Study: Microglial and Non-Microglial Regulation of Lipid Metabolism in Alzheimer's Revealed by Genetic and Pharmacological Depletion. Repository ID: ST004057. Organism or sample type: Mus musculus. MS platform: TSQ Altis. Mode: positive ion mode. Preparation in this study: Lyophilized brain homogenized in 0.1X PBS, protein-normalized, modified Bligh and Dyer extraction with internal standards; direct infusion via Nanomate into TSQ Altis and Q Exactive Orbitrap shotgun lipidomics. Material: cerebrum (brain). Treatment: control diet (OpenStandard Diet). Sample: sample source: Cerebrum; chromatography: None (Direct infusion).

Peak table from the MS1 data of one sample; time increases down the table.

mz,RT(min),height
671.1,0.77,2.9e5
662.6,0.77,2.9e5
617.9,0.77,2.8e5
968.5,0.77,2.6e5
643.2,0.77,2.5e5
571.1,0.77,2.4e5
634.0,0.77,2.3e5
950.2,0.77,2.3e5
558.9,0.77,2.2e5
976.2,0.77,2.2e5
659.8,0.78,2.8e5
686.3,0.78,2.8e5
927.6,0.78,2.8e5
635.9,0.78,2.6e5
576.7,0.78,2.5e5
540.4,0.78,2.4e5
543.5,0.80,2.9e5
643.8,0.80,2.7e5
656.5,0.80,2.6e5
889.9,0.80,2.5e5
720.2,0.80,2.3e5
618.9,0.82,2.9e5
931.0,0.82,2.9e5
972.5,0.82,2.7e5
963.8,0.82,2.6e5
935.6,0.83,2.8e5
650.6,0.83,2.3e5
614.0,0.83,2.2e5
935.3,0.85,2.5e5
884.1,0.85,2.3e5
930.1,0.87,2.8e5
638.7,0.87,2.6e5
511.8,0.87,2.2e5
952.7,0.89,2.9e5
909.1,0.89,2.8e5
967.9,0.89,2.8e5
874.7,0.89,2.8e5
996.7,0.89,2.7e5
557.2,0.89,2.6e5
610.8,0.89,1.9e5
